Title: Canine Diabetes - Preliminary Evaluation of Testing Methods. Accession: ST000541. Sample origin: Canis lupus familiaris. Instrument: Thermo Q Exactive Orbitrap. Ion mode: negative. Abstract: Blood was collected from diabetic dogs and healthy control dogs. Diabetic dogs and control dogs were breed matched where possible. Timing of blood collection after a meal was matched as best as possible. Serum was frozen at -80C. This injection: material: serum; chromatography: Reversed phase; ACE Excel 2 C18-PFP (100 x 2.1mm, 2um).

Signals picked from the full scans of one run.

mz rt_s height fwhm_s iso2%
130.087 428 1.7e5 3 -
245.114 428 2.9e5 2 -
244.063 428 2.4e5 2 -
306.033 428 8.3e4 2 -
165.023 429 5.2e5 5 5
104.954 429 1.3e5 72 -
218.997 429 9.4e4 3 -
308.117 430 1.7e5 2 -
259.130 430 6.5e5 2 -
251.113 430 8.0e4 2 -
253.119 431 2.5e5 2 -
97.040 431 8.5e4 72 -
164.836 431 2.8e5 4 -
364.038 431 2.3e5 2 -
84.045 431 1.5e5 2 -
346.058 431 1.3e5 2 -
170.871 431 9.2e4 3 -
174.041 431 7.8e4 3 -
202.109 431 2.0e5 2 -
292.039 431 1.9e5 2 -
370.055 431 1.1e5 2 -
105.037 431 9.0e4 2 -
178.977 431 8.9e4 67 -
233.012 432 1.8e5 2 -
229.156 432 1.7e5 2 -
206.046 432 1.6e5 2 -
245.114 433 2.0e5 2 -
92.025 433 1.7e5 6 -
219.087 434 2.2e5 2 -
189.077 434 1.0e5 2 -
71.013 434 1.2e5 2 -
313.056 434 6.6e5 2 4
157.051 434 4.1e5 2 -
285.005 434 1.6e5 2 -
261.007 434 3.0e5 3 3
144.067 435 2.5e5 4 -
125.900 436 1.5e5 10 -
383.121 436 6.8e5 2 3
373.092 436 1.4e5 2 36
136.863 436 4.5e5 7 -
123.902 436 2.4e5 10 -
230.997 437 1.0e5 3 -
324.072 437 8.7e4 2 -
178.949 437 8.3e4 64 -
310.931 437 7.8e4 50 -
280.086 438 8.3e4 2 -
130.087 438 1.6e5 2 -
79.956 438 1.3e5 1 -
99.045 439 6.0e5 2 -
143.035 439 3.7e5 2 -
187.061 439 1.4e5 2 -
143.071 439 1.3e5 2 -
211.022 439 9.5e4 2 -
167.033 439 9.5e4 2 -
158.082 439 1.5e5 2 -
252.087 440 9.7e4 2 -
216.981 440 3.1e5 3 -
281.112 440 3.0e5 2 -
92.025 440 1.7e5 24 -
128.035 440 1.4e5 2 -
455.111 440 9.3e4 2 -
343.082 440 8.2e4 1 -
433.128 440 2.7e5 2 -
349.125 440 1.2e5 2 -
284.968 441 5.0e5 6 -
242.974 441 9.0e4 5 -
346.939 441 9.3e4 4 -
308.966 441 2.0e5 11 -
241.982 441 1.8e5 5 -
172.750 441 1.8e5 2 -
155.071 441 2.7e5 2 -
158.846 441 2.2e5 4 -
173.229 441 2.1e5 2 -
370.937 441 1.8e5 5 -
292.921 441 1.1e5 6 -
161.842 441 9.0e4 5 -
364.017 441 8.2e4 3 -
79.956 442 6.4e5 2 -
252.948 442 4.4e5 4 -
172.757 442 1.6e5 3 -
318.921 442 1.3e5 4 -
161.082 442 8.1e4 2 -
346.990 442 5.2e5 4 -
430.943 442 1.9e5 3 -
199.805 442 6.2e5 2 -
230.949 442 4.8e5 6 -
257.819 442 1.7e5 2 -
255.823 442 1.6e5 3 -
201.802 442 1.4e5 2 -
436.960 442 9.6e4 4 -
169.050 442 8.9e4 2 -
188.986 442 2.5e5 5 -
232.946 442 1.8e5 6 -
166.833 442 1.2e5 3 -
125.024 443 4.9e5 2 -
347.993 443 7.9e4 3 -
234.991 443 1.5e5 5 -
234.113 443 3.2e5 2 -
172.753 443 1.1e5 2 -
223.073 443 1.1e5 2 -
92.007 443 2.3e5 37 -
324.072 443 1.1e5 2 -
219.088 443 1.0e5 8 -
216.087 443 9.7e4 2 -
176.064 444 2.2e5 7 -
211.061 444 7.9e4 2 -
387.006 444 1.5e5 4 -
230.049 444 9.0e4 2 -
457.115 444 9.0e4 3 -
170.833 444 8.5e4 5 -
85.065 444 8.3e4 1 -
159.066 444 8.0e4 8 -
325.036 444 4.3e5 5 -
113.061 445 1.1e5 7 -
365.135 445 2.2e5 3 -
172.932 445 1.8e5 2 -
164.947 445 9.6e4 2 -
254.928 445 1.3e5 2 -
274.145 445 9.4e4 1 -
291.018 445 8.0e4 2 -
306.005 445 1.3e5 2 -
343.070 445 1.1e5 3 -
85.065 445 9.6e4 2 -
256.925 445 9.5e4 3 -
259.013 446 6.8e5 5 -
190.054 446 5.1e5 2 4
187.014 446 3.5e5 4 -
230.996 446 1.1e5 3 -
348.129 446 1.0e5 1 -
281.100 446 3.1e5 3 -
189.011 446 1.2e5 4 -
274.986 446 1.1e5 5 -
202.087 446 6.2e5 2 -
246.077 446 6.2e5 2 -
403.166 446 6.0e5 1 4
110.025 446 1.4e5 26 -
248.985 446 8.9e4 4 -
327.001 446 1.4e5 4 -
217.017 446 1.2e5 4 -
329.122 446 1.1e5 5 -
188.093 446 9.3e4 5 -
200.072 446 9.3e4 2 -
199.059 447 8.6e4 3 -
186.077 447 2.0e5 5 -
265.030 447 1.7e5 5 -
115.076 447 1.2e5 4 -
221.012 447 8.2e4 2 -
103.015 447 8.1e4 13 -
204.981 447 2.0e5 3 -
341.091 447 1.4e5 2 -
151.040 447 2.9e5 2 -
221.093 448 1.7e5 2 -
163.040 448 1.4e5 2 -
333.095 448 1.3e5 2 -
311.008 448 3.9e5 2 -
239.009 448 3.5e5 2 -
299.070 448 3.4e5 2 -
385.090 448 3.3e5 1 -
204.030 448 2.5e5 2 -
317.025 448 1.7e5 2 -
363.108 448 1.4e5 1 -
293.028 448 1.3e5 2 -
377.031 448 1.2e5 2 -
135.045 448 1.2e5 2 -
241.006 448 1.2e5 2 -
378.996 448 8.6e4 2 -
217.028 448 7.8e4 2 -
230.103 449 5.3e5 2 -
167.039 449 1.8e5 3 -
202.108 449 2.0e5 2 -
348.129 449 7.9e4 2 -
377.145 449 1.4e5 2 -
259.130 450 1.5e5 2 -
213.070 450 1.1e5 2 -
89.024 450 2.8e5 350 -
146.939 450 3.0e5 78 -
279.098 451 1.8e5 2 -
227.104 451 1.9e5 2 -
435.156 451 5.5e5 2 4
284.054 451 4.4e5 2 -
174.092 451 3.2e5 2 -
242.049 451 2.8e5 2 -
411.127 451 1.7e5 2 -
346.024 451 1.3e5 2 -
248.960 451 1.2e5 9 -
218.082 451 1.2e5 2 -
238.969 451 9.3e4 4 -
352.067 451 8.2e4 2 -
231.087 452 7.8e4 2 -
230.997 452 4.1e5 3 5
145.051 452 2.0e5 3 -
208.062 452 1.2e5 2 -
158.979 452 1.5e5 79 -
190.928 452 4.3e5 79 -
234.974 452 2.1e5 3 10
423.087 452 8.5e4 2 -
304.914 453 1.1e5 10 -
180.900 453 8.3e4 10 -
164.927 453 5.1e5 11 -
245.990 453 1.6e5 3 -
242.943 453 4.4e5 11 -
180.973 453 3.8e5 81 -
166.924 453 1.5e5 11 -
178.949 453 9.0e4 11 -
310.931 453 8.8e4 9 -
157.051 454 3.5e5 2 -
172.098 454 9.6e4 2 -
109.066 454 3.8e5 2 -
177.053 454 1.8e5 2 -
164.957 454 1.1e5 11 -
174.056 454 1.1e5 3 -
169.051 454 8.1e4 2 -
144.046 455 1.5e5 2 -
246.992 455 3.9e5 4 4
171.066 455 8.3e4 3 -
316.083 456 1.7e5 2 -
199.059 456 1.7e5 2 -
188.093 456 4.0e5 2 -
245.103 456 1.4e5 2 -
311.074 457 4.9e5 2 -
175.025 457 3.9e5 2 -
318.077 457 1.8e5 3 -
227.104 457 1.6e5 2 -
113.024 457 1.6e5 6 -
119.053 457 1.2e5 2 -
200.965 457 6.8e5 5 -
220.939 457 4.3e5 4 -
259.969 457 3.8e5 2 8
145.051 457 2.8e5 3 -
174.987 457 1.6e5 3 -
116.035 457 1.5e5 103 -
336.059 457 9.0e4 3 -
308.126 457 8.6e4 1 -
210.972 457 8.0e4 3 -
251.018 457 6.1e5 2 -
278.106 457 3.5e5 2 17
175.061 457 3.2e5 3 -
188.987 457 9.8e4 3 -
174.056 457 9.2e4 5 -
215.092 457 9.1e4 2 -
413.210 457 9.1e4 2 -
242.078 457 8.2e4 2 -
116.983 457 5.8e5 3 -
239.059 457 5.6e5 2 37
497.142 457 3.1e5 3 -
132.995 457 2.5e5 2 -
494.144 457 1.8e5 2 -
293.114 457 1.8e5 1 -
222.974 457 1.6e5 3 -
252.107 457 1.3e5 2 -
334.044 457 1.2e5 3 -
260.103 457 1.1e5 2 -
717.198 457 8.1e4 3 -
159.093 457 7.8e4 2 -
116.050 457 4.0e5 2 -
649.209 457 3.1e5 2 10
201.067 457 2.1e5 2 -
655.225 457 1.7e5 2 -
136.052 457 1.6e5 86 -
665.182 457 1.5e5 2 13
74.024 457 1.1e5 2 -
652.229 457 1.1e5 2 -
391.070 457 8.4e4 2 -
177.041 457 8.1e4 4 -
148.052 457 8.0e4 26 -
133.014 458 4.5e5 3 -
219.078 458 1.7e5 2 -
301.059 458 1.2e5 2 -
118.999 458 9.1e4 3 -
875.282 458 8.2e4 2 -
165.019 458 5.2e5 3 -
106.041 458 3.3e5 116 -
279.098 458 2.6e5 2 -
152.047 458 2.2e5 8 -
109.041 458 2.2e5 90 -
122.036 458 1.9e5 77 -
134.036 458 1.0e5 58 -
507.097 458 1.0e5 3 -
127.051 458 9.8e4 85 -
82.971 458 9.6e4 10 -
323.042 458 9.5e4 3 -
261.087 458 9.4e4 2 -
377.030 458 8.5e4 3 -
124.052 458 8.4e4 95 -
142.066 458 8.2e4 2 -
110.036 458 7.8e4 48 -
261.041 458 5.7e5 3 31
339.057 458 3.2e5 4 -
225.062 458 1.6e5 4 -
187.061 458 1.6e5 3 -
272.060 458 1.5e5 1 -
181.000 458 1.2e5 2 -
140.047 458 1.0e5 27 -
319.548 458 1.5e5 2 -
137.024 458 9.0e4 2 -
273.075 458 8.8e4 3 -
117.019 458 9.0e4 4 -
259.118 458 9.0e4 2 -
339.166 458 8.5e4 2 -
228.088 459 1.8e5 2 -
238.963 459 1.7e5 2 -
136.040 459 1.2e5 2 -
323.012 459 9.2e4 4 -
275.023 459 8.3e4 2 -
130.087 459 5.5e5 2 -
258.098 459 5.0e5 2 -
349.013 459 1.2e5 4 -
209.069 459 1.2e5 2 -
238.018 459 6.0e5 2 4
97.004 459 1.5e5 4 -
401.027 459 9.6e4 2 -
173.082 460 3.6e5 2 -
115.040 460 8.6e4 5 -
152.979 460 2.0e5 36 -
337.054 460 1.2e5 2 -
261.007 460 9.9e4 3 -
324.010 461 1.0e5 2 -
256.023 461 6.1e5 3 -
172.040 461 4.6e5 2 -
190.051 461 3.4e5 2 -
317.993 461 1.7e5 2 -
245.994 461 1.6e5 2 -
226.028 461 1.6e5 2 35
216.030 461 9.2e4 3 -
198.936 461 8.7e4 34 -
189.077 461 2.2e5 2 -
223.109 462 3.1e5 2 -
259.108 462 1.9e5 2 -
127.040 462 1.9e5 3 -
289.039 462 1.1e5 2 -
146.961 462 2.3e5 34 -
231.992 462 1.4e5 4 -
138.056 463 5.4e5 2 -
182.046 463 2.8e5 2 -
184.062 463 2.4e5 2 -
250.033 463 8.9e4 2 -
228.051 463 8.3e4 2 -
92.025 463 1.3e5 8 -
233.096 464 8.0e4 2 -
218.946 464 1.4e5 26 -
172.098 465 3.4e5 2 -
222.080 465 2.6e5 2 4
212.002 465 2.6e5 3 6
315.096 465 1.2e5 2 -
348.130 465 5.4e5 2 -
175.025 465 1.8e5 2 -
313.086 466 9.4e4 2 -
155.071 466 4.1e5 2 -
127.040 467 1.2e5 3 -
201.113 467 9.2e4 2 -
293.126 467 1.5e5 2 -
427.234 467 1.5e5 2 -
318.065 467 2.6e5 2 -
162.839 468 4.7e5 25 -
200.986 468 2.8e5 3 5
164.836 468 1.5e5 25 -
79.956 468 1.4e5 2 -
224.997 468 1.7e5 4 -
261.029 468 9.8e4 3 -
203.002 468 5.2e5 3 5
296.996 468 2.0e5 3 -
270.008 468 1.2e5 3 -
199.059 468 3.3e5 3 -
231.033 468 1.2e5 2 -
303.013 468 1.1e5 3 -
241.081 469 1.1e5 2 -
137.024 469 9.6e4 3 -
211.061 470 2.1e5 2 -
202.072 470 1.2e5 3 -
220.061 470 9.2e4 2 -
160.842 470 4.8e5 25 -
159.066 471 6.5e5 2 -
241.120 471 9.3e4 2 -
195.066 472 1.0e5 2 -
234.974 472 2.0e5 2 11
183.066 473 1.3e5 2 -
304.914 474 1.3e5 33 -
229.959 474 4.8e5 3 -
256.029 474 1.1e5 3 -
206.046 475 2.3e5 2 -
173.045 475 2.1e5 2 -
190.051 475 8.5e4 2 -
137.024 475 5.2e5 2 -
297.061 475 1.4e5 2 -
92.025 476 1.3e5 7 -
268.065 476 1.5e5 3 -
127.077 477 8.0e4 2 -
331.091 477 1.2e5 2 -
261.088 477 1.2e5 3 -
190.091 478 1.8e5 2 -
248.096 478 4.7e5 3 5
216.124 478 8.4e4 2 -
290.014 479 8.3e4 2 -
261.029 479 5.5e5 2 -
421.136 479 1.4e5 2 -
230.996 479 1.1e5 3 -
85.065 479 1.1e5 3 -
189.030 479 4.4e5 2 34
285.132 479 2.8e5 2 -
267.046 479 2.5e5 2 -
